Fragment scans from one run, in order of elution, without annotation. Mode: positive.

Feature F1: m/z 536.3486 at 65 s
msms = [(212.1193, 7), (251.1204, 2), (289.2123, 1), (362.2204, 1), (397.2064, 1), (404.2346, 2), (421.2675, 2), (477.1693, 2), (518.3370, 35), (519.3414, 10), (520.3483, 2), (521.3295, 1), (536.3478, 100)]

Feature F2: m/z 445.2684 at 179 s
msms = [(71.0863, 11), (133.0833, 3), (133.1154, 2), (142.0831, 5), (146.9817, 13), (164.9907, 2), (177.1290, 4), (182.0557, 7), (192.0973, 5), (220.9795, 6), (292.2932, 3), (325.1318, 3), (362.1649, 8), (362.3063, 3), (366.0959, 2), (400.7969, 3), (401.2445, 11), (408.1289, 1), (445.2685, 100)]

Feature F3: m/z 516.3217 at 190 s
msms = [(87.0427, 3), (104.1067, 100), (105.1102, 12), (116.1068, 4), (129.0688, 4), (133.0840, 7), (184.0726, 12), (459.2437, 3), (487.7974, 5), (516.3210, 49)]

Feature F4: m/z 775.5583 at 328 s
msms = [(184.0733, 100), (185.0764, 3), (775.5577, 53)]

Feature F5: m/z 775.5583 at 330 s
msms = [(104.1060, 6), (125.0000, 3), (184.0731, 100), (185.0780, 5), (775.5572, 68)]

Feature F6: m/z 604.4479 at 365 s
msms = [(71.0486, 3), (79.9887, 3), (83.0850, 3), (95.0865, 3), (108.0209, 10), (121.1023, 5), (126.0314, 100), (133.0842, 3), (178.0622, 8), (191.1833, 6), (201.1634, 4), (220.1100, 4), (604.4470, 27)]

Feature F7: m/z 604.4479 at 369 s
msms = [(104.1068, 1), (108.0232, 1), (117.0927, 2), (126.0303, 12), (133.0862, 1), (175.0948, 1), (177.1061, 3), (184.0728, 2), (207.0984, 1), (299.2663, 1), (307.2984, 1), (351.1664, 1), (382.2482, 1), (427.3531, 1), (440.7643, 2), (464.3357, 2), (464.4472, 1), (482.4500, 1), (520.3825, 2), (543.3585, 1), (546.3063, 1), (562.3014, 1), (576.1981, 1), (586.4400, 2), (587.4604, 1), (591.2989, 1), (591.3694, 1), (604.4470, 100)]

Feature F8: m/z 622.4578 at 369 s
msms = [(103.0401, 3), (126.0305, 10), (264.1604, 6), (323.1726, 4), (429.1834, 4), (445.2799, 5), (563.2278, 4), (604.4466, 100), (605.4509, 48), (606.4497, 12), (607.4628, 5), (622.4519, 7)]

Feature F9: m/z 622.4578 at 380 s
msms = [(80.9719, 5), (126.0313, 7), (133.0835, 5), (168.0761, 5), (184.0724, 25), (339.2937, 4), (439.3768, 4), (482.4539, 16), (501.2588, 4), (510.4061, 5), (604.4486, 100), (605.4493, 48), (605.8483, 8), (606.4600, 13), (608.3405, 4)]

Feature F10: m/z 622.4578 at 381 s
msms = [(57.0335, 5), (107.0504, 6), (126.0322, 8), (159.0818, 5), (184.0725, 9), (321.0895, 6), (517.2819, 4), (604.4475, 100), (605.4514, 45), (606.4547, 15), (612.2859, 7), (622.4656, 6)]

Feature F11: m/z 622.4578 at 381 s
msms = [(60.0812, 14), (89.0583, 12), (95.0842, 8), (104.1047, 11), (109.1019, 4), (126.0317, 100), (127.0323, 10), (131.0471, 8), (159.1192, 7), (163.1097, 6), (178.0599, 13), (184.0723, 24), (189.1635, 6), (221.1057, 14), (229.1902, 5), (231.2115, 10), (272.1714, 7), (298.3122, 5), (302.1853, 4), (311.2949, 9), (312.2088, 5), (557.2184, 6), (586.4333, 5), (591.2142, 6), (604.4495, 41), (605.4483, 19), (606.4582, 5), (622.4658, 5)]

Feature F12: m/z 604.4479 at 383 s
msms = [(57.0343, 4), (81.0697, 5), (93.0684, 3), (95.0862, 4), (97.0043, 5), (103.0369, 4), (108.0217, 8), (109.0041, 3), (109.1004, 8), (123.1149, 3), (126.0307, 100), (133.1017, 5), (138.1374, 5), (145.0983, 5), (178.0611, 6), (184.0710, 5), (191.1785, 5), (210.1850, 4), (217.1904, 4), (220.1093, 4), (266.1417, 5), (604.4441, 27)]

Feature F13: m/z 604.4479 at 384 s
msms = [(55.0552, 5), (89.0588, 4), (93.0680, 6), (105.0711, 5), (108.0222, 6), (109.0037, 5), (109.1003, 5), (126.0016, 3), (126.0317, 100), (128.0335, 3), (138.0287, 5), (149.1310, 4), (159.1167, 5), (163.1479, 9), (175.1479, 4), (178.0619, 7), (191.1771, 8), (192.0778, 8), (216.1794, 5), (261.1264, 3), (285.2579, 3), (587.4417, 3), (604.4455, 35)]

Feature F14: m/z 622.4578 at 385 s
msms = [(89.0584, 9), (95.0491, 7), (108.0206, 9), (117.0906, 26), (184.0701, 12), (184.1953, 9), (198.1248, 18), (237.1095, 11), (257.2429, 15), (340.2903, 6), (482.4350, 7), (550.3259, 19), (565.2368, 5), (574.4279, 5), (602.9750, 6), (604.4067, 18), (604.4496, 100), (604.6570, 12), (605.1528, 5), (605.2810, 4), (605.3665, 5), (605.4498, 45), (605.6401, 13), (605.9823, 4), (606.4502, 12), (606.5297, 6), (613.4216, 5), (622.4613, 10)]

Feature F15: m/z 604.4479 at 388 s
msms = [(59.0494, 2), (104.1051, 7), (113.0979, 2), (119.8745, 2), (126.0316, 10), (156.1722, 3), (177.1100, 1), (184.0725, 2), (196.0965, 1), (213.2194, 3), (259.1285, 3), (348.2535, 1), (363.3023, 3), (401.7940, 1), (407.2029, 2), (441.3905, 5), (463.3708, 2), (501.2083, 8), (516.2401, 5), (525.2876, 1), (529.2238, 7), (545.2910, 6), (587.0811, 2), (587.4267, 2), (589.3664, 2), (591.3571, 2), (604.4483, 100)]

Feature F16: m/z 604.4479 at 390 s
msms = [(104.1079, 5), (126.0314, 17), (168.0786, 3), (172.1229, 1), (184.0738, 13), (185.0803, 4), (308.2550, 2), (330.2187, 2), (482.4564, 2), (485.1543, 1), (501.2225, 4), (518.9592, 1), (539.4067, 1), (545.3470, 2), (573.4288, 1), (586.2061, 2), (604.4468, 100)]

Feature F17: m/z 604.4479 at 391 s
msms = [(87.0986, 4), (126.0316, 3), (147.0627, 4), (149.0588, 4), (175.1315, 2), (177.1104, 5), (189.1679, 3), (365.1922, 2), (372.1581, 1), (425.2285, 6), (441.3173, 1), (445.3346, 1), (465.3542, 2), (485.2326, 3), (500.1960, 2), (517.2586, 1), (518.2562, 1), (518.4369, 4), (518.4685, 1), (528.2035, 2), (529.1893, 2), (550.2593, 2), (604.4471, 100)]

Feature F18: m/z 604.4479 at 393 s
msms = [(86.0938, 5), (89.0613, 4), (108.0217, 13), (109.1021, 3), (121.1026, 7), (123.1154, 12), (126.0314, 100), (131.0863, 4), (152.1031, 8), (161.1301, 5), (168.0768, 10), (175.1453, 4), (177.1630, 4), (178.0634, 13), (178.0868, 4), (184.0732, 10), (187.1467, 4), (189.1615, 3), (192.0753, 7), (193.0736, 5), (213.1087, 4), (215.1727, 5), (255.0614, 7), (275.1563, 5), (370.2443, 4), (513.1830, 4), (530.3743, 7), (604.4486, 32)]

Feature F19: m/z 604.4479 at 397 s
msms = [(89.0607, 8), (97.0998, 6), (126.0285, 5), (127.0358, 4), (147.1132, 6), (156.1364, 1), (177.1101, 7), (184.0725, 3), (202.1620, 3), (247.1297, 5), (265.1614, 5), (277.1761, 7), (307.3037, 1), (312.2887, 3), (441.3180, 2), (570.5200, 3), (579.2698, 1), (586.4333, 2), (587.4431, 4), (588.3877, 7), (596.3374, 2), (604.4478, 100)]

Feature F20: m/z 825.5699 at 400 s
msms = [(86.0942, 6), (184.0699, 22), (447.1852, 5), (447.3825, 4), (449.3621, 5), (467.3571, 9), (600.4091, 2), (641.4689, 12), (641.7920, 9), (642.4692, 5), (642.5061, 11), (643.1145, 4), (643.4567, 3), (643.5026, 9), (643.5679, 3), (724.3006, 3), (733.9184, 3), (747.3373, 3), (766.4980, 25), (767.5035, 14), (768.3934, 2), (769.8518, 3), (782.5338, 2), (787.5388, 7), (808.5532, 2), (809.6207, 3), (810.5240, 16), (825.5622, 100)]

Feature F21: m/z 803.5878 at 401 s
msms = [(184.0725, 100), (185.0762, 4), (715.8182, 4), (803.5832, 59)]

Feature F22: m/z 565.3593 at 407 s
msms = [(81.0710, 3), (85.0637, 4), (104.1061, 4), (104.9658, 4), (143.0822, 2), (159.0983, 1), (168.0671, 1), (177.1100, 3), (184.0685, 2), (199.1257, 1), (299.1648, 1), (423.3426, 1), (441.3650, 1), (449.7963, 1), (489.3340, 1), (496.3099, 1), (507.2389, 1), (521.8760, 3), (538.3661, 1), (547.3116, 1), (547.3443, 3), (549.3408, 1), (565.3594, 100)]

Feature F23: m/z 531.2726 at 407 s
msms = [(59.0502, 3), (80.0545, 4), (103.0399, 3), (119.0852, 100), (120.0880, 10), (133.0644, 19), (134.0677, 3), (473.2901, 4)]

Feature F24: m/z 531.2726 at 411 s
msms = [(104.1074, 4), (119.0849, 100), (120.0861, 3), (124.1118, 4), (133.0638, 34), (207.1219, 5), (213.1112, 10), (220.0331, 7), (307.1151, 5), (350.1134, 6), (361.1929, 12), (473.3025, 4), (474.3049, 3), (485.3675, 5), (531.2770, 7)]

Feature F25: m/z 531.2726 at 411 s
msms = [(85.0964, 10), (119.0853, 100), (120.0877, 9), (129.0660, 6), (133.0638, 19), (135.0791, 4), (136.0746, 5), (142.0681, 7), (151.0309, 9), (158.9630, 11), (258.1272, 14), (273.1607, 8), (278.1189, 8), (431.2481, 4), (444.1616, 4), (474.2945, 4)]

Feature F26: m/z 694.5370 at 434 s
msms = [(59.0599, 11), (133.0842, 13), (165.0892, 12), (184.0735, 100), (185.0788, 17), (302.2840, 6), (329.2534, 5), (348.8245, 4), (361.2330, 11), (385.1739, 4), (391.7859, 3), (598.5221, 9), (662.4587, 5), (664.4364, 6), (676.2888, 7), (676.4043, 3), (677.3892, 4), (677.4703, 4), (694.5353, 35)]

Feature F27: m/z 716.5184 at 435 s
msms = [(133.0834, 3), (146.9818, 6), (184.0732, 8), (227.1253, 12), (341.0583, 3), (397.2438, 4), (450.1801, 5), (481.2831, 3), (533.4521, 2), (534.4556, 7), (556.4572, 2), (632.0491, 3), (636.2836, 2), (637.3683, 3), (638.3711, 1), (639.3741, 4), (657.4416, 7), (658.4484, 4), (659.3881, 3), (659.5551, 1), (660.5896, 2), (698.3968, 2), (716.5187, 100)]

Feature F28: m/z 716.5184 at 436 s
msms = [(71.0862, 14), (133.0833, 3), (146.9810, 7), (163.1148, 9), (184.0470, 8), (184.0739, 7), (211.1392, 5), (275.1851, 13), (283.2712, 3), (329.2090, 1), (405.9651, 4), (533.4069, 10), (533.4512, 24), (534.4548, 8), (618.4150, 5), (637.3624, 21), (656.4299, 5), (657.3890, 12), (657.4501, 23), (658.4352, 4), (660.4523, 1), (672.3167, 5), (716.5209, 100)]

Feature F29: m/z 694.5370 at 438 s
msms = [(86.0966, 5), (131.0685, 8), (163.1163, 3), (184.0730, 100), (327.3206, 7), (397.2375, 4), (440.3356, 6), (510.3364, 4), (511.3952, 4), (634.4556, 5), (635.4929, 4), (650.1735, 4), (673.3340, 5), (694.5375, 55)]

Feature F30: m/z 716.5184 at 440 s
msms = [(71.0840, 13), (86.0947, 19), (104.1061, 28), (146.9818, 6), (184.0721, 35), (227.1291, 6), (230.0872, 3), (285.2776, 2), (330.2077, 5), (375.3088, 4), (391.2308, 2), (418.1763, 10), (451.3379, 3), (508.9684, 2), (533.4501, 9), (585.9705, 3), (617.4335, 2), (618.4832, 7), (637.3711, 3), (657.4347, 16), (658.4398, 4), (658.4680, 13), (659.3849, 8), (659.4572, 5), (659.5142, 3), (698.1867, 6), (716.5153, 100)]

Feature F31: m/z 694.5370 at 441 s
msms = [(60.0818, 4), (89.0599, 7), (184.0730, 100), (184.2118, 8), (219.1357, 6), (315.1897, 3), (609.2974, 5), (637.3800, 4), (660.4614, 7), (679.4192, 5), (694.5353, 74)]

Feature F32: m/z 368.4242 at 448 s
msms = [(74.0579, 100), (133.0850, 63), (235.1078, 31), (267.0305, 80), (312.1412, 4), (326.2524, 39), (350.2992, 15), (353.2061, 30)]

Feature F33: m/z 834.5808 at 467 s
msms = [(104.1079, 3), (119.0850, 5), (184.0729, 72), (196.0682, 2), (198.0919, 4), (231.1752, 4), (251.1203, 3), (255.2270, 7), (287.0644, 9), (307.2619, 9), (528.2957, 3), (584.3232, 5), (650.5254, 10), (754.4893, 4), (775.4875, 17), (776.5137, 7), (777.4611, 12), (777.5215, 4), (794.5726, 4), (803.5336, 4), (806.4061, 4), (816.5352, 5), (818.5342, 4), (820.5864, 2), (820.9572, 4), (834.5817, 100)]

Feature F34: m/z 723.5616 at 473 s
msms = [(149.0947, 4), (177.1106, 3), (184.0732, 100), (185.0408, 4), (185.0747, 20), (409.2877, 4), (584.5095, 8), (585.5244, 3), (588.4470, 5), (592.7031, 3), (696.3872, 4), (706.5589, 18), (723.5662, 35)]

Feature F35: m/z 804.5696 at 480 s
msms = [(72.0808, 7), (184.0718, 98), (185.0721, 6), (354.1013, 5), (394.3121, 8), (412.2291, 7), (475.1732, 6), (535.3115, 11), (562.4548, 6), (601.4857, 9), (621.4447, 16), (717.4802, 5), (737.5097, 14), (738.5203, 6), (738.8408, 9), (740.3529, 5), (745.4302, 11), (747.5095, 5), (748.4495, 6), (758.8578, 5), (768.0212, 12), (769.5545, 4), (772.3286, 5), (772.5986, 5), (773.5264, 6), (789.5691, 8), (790.5712, 11), (804.5750, 100)]

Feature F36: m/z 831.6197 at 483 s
msms = [(60.0807, 4), (71.0851, 4), (86.0965, 13), (97.1016, 3), (107.0826, 3), (125.0001, 11), (184.0730, 100), (185.0746, 4), (224.1703, 3)]

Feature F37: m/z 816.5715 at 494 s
msms = [(184.0727, 100), (349.2136, 4), (365.1734, 3), (483.2289, 4), (564.2786, 5), (604.4446, 4), (706.2917, 4), (756.4952, 5), (758.5084, 3), (759.4599, 7), (759.5104, 6), (760.4549, 8), (760.5389, 4), (764.6039, 5), (793.8873, 4), (798.0743, 7), (798.5820, 4), (800.5003, 4), (808.3898, 9), (816.5751, 90)]

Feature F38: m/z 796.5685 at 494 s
msms = [(72.0798, 6), (137.1309, 7), (184.0730, 100), (221.1517, 4), (258.2299, 4), (425.1517, 6), (494.4547, 4), (611.5353, 5), (612.5393, 6), (613.4136, 5), (614.5602, 8), (629.4736, 4), (645.4153, 3), (752.5164, 4), (777.5524, 5), (778.5391, 25), (778.5862, 9), (779.5480, 13), (780.5428, 10), (781.5498, 3), (782.5508, 4)]

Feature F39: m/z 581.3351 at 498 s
msms = [(67.0146, 17), (85.0999, 50), (97.0999, 59), (104.1048, 35), (107.0866, 29), (123.1157, 49), (173.1305, 49), (177.1126, 30), (200.1520, 19), (248.1285, 42), (255.2292, 21), (291.1710, 6), (311.3012, 10), (329.2119, 17), (330.1789, 12), (357.1223, 21), (382.2988, 10), (419.2189, 19), (425.3739, 23), (516.4057, 13), (540.2831, 28), (563.3301, 33), (566.4543, 18), (567.4448, 7), (581.3378, 100)]

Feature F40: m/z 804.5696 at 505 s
msms = [(86.0969, 8), (184.0730, 88), (185.0743, 6), (468.3002, 4), (621.4953, 4), (745.4749, 16), (746.4759, 5), (747.4711, 6), (753.8953, 5), (772.5331, 3), (788.5515, 5), (788.8840, 6), (790.5627, 3), (796.3861, 4), (804.5624, 100)]

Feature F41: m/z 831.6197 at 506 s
msms = [(86.0965, 12), (159.1264, 3), (173.0350, 4), (184.0723, 100), (185.0750, 12), (258.2510, 4), (415.2500, 6), (624.3975, 4), (647.4819, 4), (649.5090, 6), (649.5353, 4), (691.5721, 3), (772.4987, 5), (773.4106, 5), (773.4688, 6), (773.4980, 5), (774.5126, 3), (775.4333, 5), (775.4979, 7), (789.4483, 3), (795.5726, 4), (813.6166, 3), (825.3361, 4), (831.6168, 63)]

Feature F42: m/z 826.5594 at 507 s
msms = [(104.1073, 10), (184.0728, 100), (185.0781, 6), (205.9198, 5), (447.3014, 5), (495.3420, 4), (643.4944, 7), (690.6795, 10), (727.5066, 5), (767.4804, 26), (768.4916, 7), (769.4925, 6), (770.4881, 7), (771.4890, 5), (796.5340, 4), (808.5361, 5), (808.5809, 6), (809.5766, 3), (826.5637, 84)]

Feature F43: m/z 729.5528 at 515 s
msms = [(57.0331, 4), (57.0705, 3), (60.0817, 4), (86.0964, 48), (95.0869, 3), (98.9823, 6), (124.9993, 29), (184.0732, 100), (185.0759, 7)]

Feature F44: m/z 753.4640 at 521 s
msms = [(59.0717, 5), (75.0259, 4), (81.0337, 5), (86.0956, 4), (118.9977, 100), (119.9972, 19), (120.9941, 13), (182.0476, 3), (184.0726, 12), (197.0435, 44), (198.0442, 13), (236.1494, 8), (237.1522, 5), (263.0973, 26), (264.0995, 8), (265.1039, 4), (369.2950, 3), (475.3774, 3), (753.4619, 3)]

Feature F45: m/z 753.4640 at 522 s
msms = [(57.0697, 5), (59.0484, 5), (71.0838, 7), (85.0986, 5), (103.0378, 6), (116.1039, 5), (117.0943, 7), (118.9982, 28), (120.0001, 4), (133.0838, 5), (160.0288, 7), (184.0725, 35), (185.0761, 9), (197.0459, 100), (198.0485, 20), (263.0974, 47), (264.0996, 12), (327.2897, 8), (449.2501, 4), (449.3269, 8), (456.3646, 5), (517.3499, 4), (568.4633, 4), (581.4547, 4), (694.4720, 4), (711.4220, 5), (735.5944, 15), (753.4647, 66)]

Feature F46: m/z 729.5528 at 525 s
msms = [(86.0966, 3), (120.0802, 4), (124.9998, 3), (184.0724, 100), (185.0781, 5), (729.5512, 34)]

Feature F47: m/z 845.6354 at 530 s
msms = [(86.0954, 4), (104.1067, 4), (184.0734, 100), (185.0762, 6), (196.0728, 3), (830.5699, 17), (831.5693, 5), (845.6364, 44)]

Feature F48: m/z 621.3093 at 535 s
msms = [(67.0148, 10), (89.0617, 10), (103.0364, 12), (118.0925, 29), (134.0433, 9), (213.1582, 8), (215.1398, 18), (216.1423, 7), (262.1310, 5), (271.2064, 24), (279.1131, 47), (302.2744, 7), (324.1592, 10), (335.1760, 42), (336.1808, 26), (337.1956, 12), (366.2277, 6), (425.1231, 6), (453.1208, 6), (509.0874, 6), (509.1822, 73), (510.1865, 24), (565.2478, 33), (566.2493, 36), (604.4521, 12), (606.4999, 4), (614.9373, 6), (621.3044, 100)]

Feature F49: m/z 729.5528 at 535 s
msms = [(124.9998, 4), (184.0729, 100), (185.0776, 5), (714.5406, 3), (729.5520, 24)]

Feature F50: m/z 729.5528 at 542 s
msms = [(104.1087, 7), (184.0727, 100), (185.0759, 5), (273.1877, 4), (383.2371, 5), (405.2818, 3), (729.5530, 29)]

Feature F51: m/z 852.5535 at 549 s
msms = [(60.0812, 5), (86.0966, 35), (124.9994, 12), (184.0732, 100), (185.0757, 10)]

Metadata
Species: Tunicata
MS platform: 6545 Q-TOF LC/MS
Preparation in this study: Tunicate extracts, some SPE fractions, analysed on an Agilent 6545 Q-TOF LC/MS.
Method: Agilent 6545 Q-TOF LC/MS
Material: tunicate
Project: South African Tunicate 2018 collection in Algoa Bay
